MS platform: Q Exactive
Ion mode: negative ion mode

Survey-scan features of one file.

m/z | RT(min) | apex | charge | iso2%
129.015 | 6.09 | 3.9e5 | - | -
219.015 | 6.09 | 3.2e5 | - | -
129.015 | 6.09 | 3.2e5 | - | -
129.059 | 6.09 | 2.7e5 | - | -
129.030 | 6.09 | 9.1e4 | - | -
72.017 | 6.09 | 8.7e4 | - | -
201.089 | 6.09 | 7.6e4 | - | -
147.078 | 6.09 | 6.6e4 | - | -
111.040 | 6.09 | 6.5e4 | - | -
261.942 | 6.09 | 5.8e4 | - | -
101.061 | 6.09 | 5.8e4 | - | -
467.121 | 6.09 | 5.3e4 | - | -
113.020 | 6.09 | 5.2e4 | - | -
228.010 | 6.09 | 4.9e4 | - | -
594.965 | 6.09 | 4.6e4 | - | -
297.024 | 6.09 | 4.6e4 | - | -
451.001 | 6.09 | 4.5e4 | - | -
263.005 | 6.09 | 4.5e4 | - | -
128.982 | 6.11 | 2.4e5 | - | -
181.012 | 6.11 | 9.2e4 | - | -
307.012 | 6.11 | 4.5e4 | - | -
191.012 | 6.14 | 3.9e5 | - | -
88.988 | 6.14 | 3.4e5 | - | -
191.029 | 6.14 | 3.0e5 | - | -
210.034 | 6.14 | 2.9e5 | - | -
190.952 | 6.14 | 2.0e5 | - | -
357.057 | 6.14 | 1.6e5 | 1 | -
403.063 | 6.14 | 1.5e5 | - | -
227.202 | 6.14 | 9.5e4 | - | -
281.028 | 6.14 | 7.6e4 | - | -
98.983 | 6.14 | 6.9e4 | - | -
180.990 | 6.14 | 6.0e4 | - | -
318.019 | 6.14 | 5.8e4 | - | -
87.045 | 6.14 | 5.7e4 | - | -
142.954 | 6.14 | 5.4e4 | - | -
234.043 | 6.14 | 4.9e4 | - | -
571.026 | 6.14 | 4.9e4 | - | -
426.057 | 6.15 | 8.6e4 | - | -
304.068 | 6.15 | 6.8e4 | 1 | -
148.044 | 6.16 | 3.0e5 | - | -
173.003 | 6.16 | 1.4e5 | - | -
391.054 | 6.16 | 7.5e4 | - | -
346.032 | 6.16 | 6.0e4 | - | -
402.109 | 6.16 | 5.8e4 | - | -
110.978 | 6.16 | 5.3e4 | - | -
451.013 | 6.16 | 4.6e4 | - | -
233.008 | 6.16 | 4.5e4 | - | -
617.033 | 6.18 | 6.1e4 | - | -
599.021 | 6.18 | 2.2e5 | 1 | 23
176.029 | 6.18 | 1.5e5 | - | -
425.004 | 6.18 | 1.4e5 | 1 | -
255.013 | 6.18 | 1.1e5 | - | -
411.048 | 6.18 | 9.5e4 | - | -
174.041 | 6.18 | 8.3e4 | - | -
251.041 | 6.18 | 8.3e4 | - | -
209.067 | 6.18 | 7.2e4 | - | -
208.047 | 6.18 | 7.1e4 | - | -
113.025 | 6.18 | 6.2e4 | - | -
116.007 | 6.18 | 5.3e4 | - | -
338.074 | 6.18 | 5.0e4 | - | -
261.006 | 6.18 | 4.8e4 | - | -
356.056 | 6.20 | 5.3e5 | - | -
353.037 | 6.20 | 1.0e5 | - | -
373.063 | 6.21 | 1.7e5 | 1 | -
233.043 | 6.21 | 8.6e4 | - | -
134.046 | 6.21 | 7.8e4 | - | -
88.012 | 6.21 | 7.8e4 | - | -
169.099 | 6.21 | 6.5e4 | - | -
228.001 | 6.21 | 5.9e4 | - | -
96.009 | 6.21 | 5.6e4 | - | -
565.008 | 6.21 | 5.6e4 | - | -
185.112 | 6.21 | 4.7e4 | - | -
105.936 | 6.21 | 4.5e4 | - | -
148.044 | 6.26 | 2.1e5 | - | -
129.058 | 6.26 | 1.6e5 | - | -
343.029 | 6.26 | 8.8e4 | - | -
113.013 | 6.26 | 6.9e4 | - | -
377.035 | 6.26 | 6.8e4 | - | -
173.070 | 6.26 | 6.5e4 | - | -
238.979 | 6.26 | 6.0e4 | - | -
234.026 | 6.26 | 4.8e4 | - | -
163.018 | 6.28 | 1.0e5 | - | -
143.072 | 6.28 | 6.5e4 | - | -
359.024 | 6.28 | 6.3e4 | - | -
169.015 | 6.28 | 5.8e4 | - | -
206.067 | 6.28 | 5.7e4 | - | -
233.047 | 6.28 | 4.9e4 | - | -
147.077 | 6.28 | 4.5e4 | - | -
317.052 | 6.28 | 4.5e4 | - | -
190.951 | 6.31 | 1.5e5 | - | -
128.981 | 6.31 | 1.5e5 | - | -
441.051 | 6.31 | 7.2e4 | - | -
320.063 | 6.31 | 6.5e4 | - | -
131.035 | 6.31 | 6.0e4 | - | -
233.155 | 6.31 | 6.0e4 | - | -
216.020 | 6.31 | 5.2e4 | - | -
363.057 | 6.31 | 5.1e4 | - | -
261.043 | 6.33 | 2.6e5 | 1 | -
191.030 | 6.33 | 2.3e5 | - | -
361.058 | 6.33 | 1.1e5 | - | -
423.040 | 6.33 | 1.0e5 | - | -
397.009 | 6.33 | 1.0e5 | - | -
125.900 | 6.33 | 8.6e4 | - | -
173.018 | 6.33 | 8.3e4 | - | -
383.057 | 6.33 | 6.7e4 | - | -
260.046 | 6.33 | 5.5e4 | - | -
605.041 | 6.33 | 4.5e4 | - | -
427.055 | 6.35 | 3.5e5 | - | -
375.039 | 6.35 | 1.7e5 | - | -
304.068 | 6.35 | 1.1e5 | - | -
397.044 | 6.35 | 6.7e4 | - | -
425.074 | 6.35 | 6.3e4 | - | -
385.064 | 6.35 | 6.2e4 | - | -
600.024 | 6.35 | 6.1e4 | - | -
409.065 | 6.35 | 5.1e4 | - | -
75.009 | 6.36 | 6.2e5 | - | -
72.993 | 6.36 | 3.6e5 | - | -
361.040 | 6.36 | 7.8e4 | - | -
209.067 | 6.36 | 7.3e4 | - | -
332.063 | 6.36 | 6.4e4 | - | -
171.103 | 6.38 | 4.9e4 | - | -
376.070 | 6.38 | 4.5e4 | - | -
191.012 | 6.41 | 1.8e5 | - | -
178.051 | 6.41 | 1.1e5 | - | -
274.057 | 6.41 | 7.7e4 | - | -
391.054 | 6.41 | 6.7e4 | - | -
163.080 | 6.41 | 5.5e4 | - | -
191.007 | 6.41 | 5.4e4 | - | -
411.048 | 6.43 | 5.7e4 | - | -
377.035 | 6.43 | 5.3e4 | - | -
405.030 | 6.45 | 1.4e5 | - | -
173.026 | 6.46 | 5.6e4 | - | -
149.945 | 6.46 | 5.2e4 | - | -
683.115 | 6.46 | 5.0e4 | - | -
191.030 | 6.48 | 1.8e5 | - | -
128.981 | 6.48 | 1.1e5 | - | -
233.043 | 6.48 | 5.8e4 | - | -
125.900 | 6.48 | 5.5e4 | - | -
391.054 | 6.48 | 5.3e4 | - | -
123.057 | 6.51 | 5.1e4 | - | -
467.121 | 6.51 | 4.5e4 | - | -
150.043 | 6.53 | 6.2e4 | - | -
152.036 | 6.53 | 5.6e4 | - | -
88.012 | 6.56 | 5.3e4 | - | -
362.055 | 6.58 | 3.5e5 | - | -
336.047 | 6.58 | 1.8e5 | - | -
191.012 | 6.58 | 1.6e5 | - | -
218.104 | 6.58 | 1.1e5 | - | -
128.981 | 6.58 | 8.7e4 | - | -
163.019 | 6.58 | 7.9e4 | - | -
159.015 | 6.58 | 6.0e4 | - | -
162.970 | 6.58 | 5.4e4 | - | -
377.035 | 6.58 | 5.0e4 | - | -
190.951 | 6.61 | 9.7e4 | - | -
369.014 | 6.61 | 5.2e4 | - | -
191.029 | 6.63 | 1.3e5 | - | -
206.067 | 6.63 | 4.8e4 | - | -
426.071 | 6.66 | 2.3e5 | - | -
304.068 | 6.66 | 1.5e5 | - | -
302.053 | 6.66 | 1.5e5 | - | -
406.044 | 6.66 | 1.5e5 | - | -
291.054 | 6.66 | 1.1e5 | - | -
407.076 | 6.66 | 9.1e4 | - | -
385.064 | 6.66 | 7.9e4 | - | -
391.054 | 6.66 | 7.8e4 | - | -
424.054 | 6.66 | 5.6e4 | - | -
591.065 | 6.68 | 1.1e5 | 1 | -
351.039 | 6.68 | 1.7e5 | - | -
191.012 | 6.68 | 1.4e5 | - | -
382.053 | 6.68 | 9.5e4 | - | -
129.092 | 6.68 | 6.6e4 | - | -
621.077 | 6.68 | 6.0e4 | - | -
776.105 | 6.68 | 5.3e4 | - | -
316.037 | 6.68 | 5.2e4 | - | -
150.049 | 6.68 | 4.9e4 | - | -
363.057 | 6.68 | 4.9e4 | - | -
162.970 | 6.68 | 4.6e4 | - | -
408.060 | 6.70 | 6.4e5 | 1 | -
367.053 | 6.70 | 5.1e5 | 1 | 4
375.039 | 6.70 | 3.3e5 | - | -
346.043 | 6.70 | 1.1e5 | - | -
330.048 | 6.70 | 1.1e5 | - | -
376.070 | 6.70 | 9.1e4 | - | -
397.063 | 6.70 | 8.8e4 | - | -
443.069 | 6.70 | 7.6e4 | - | -
423.096 | 6.70 | 6.5e4 | - | -
439.055 | 6.70 | 6.0e4 | - | -
291.084 | 6.70 | 5.3e4 | - | -
348.059 | 6.70 | 4.6e4 | - | -
244.986 | 6.71 | 7.4e4 | - | -
397.044 | 6.71 | 5.2e4 | - | -
407.046 | 6.71 | 4.9e4 | - | -
813.173 | 6.71 | 4.7e4 | - | -
374.043 | 6.73 | 8.2e4 | - | -
509.079 | 6.73 | 5.2e4 | - | -
425.087 | 6.73 | 4.9e4 | - | -
83.014 | 6.73 | 4.7e5 | - | -
777.103 | 6.73 | 9.5e4 | - | -
129.058 | 6.73 | 7.6e4 | - | -
191.091 | 6.73 | 7.4e4 | - | -
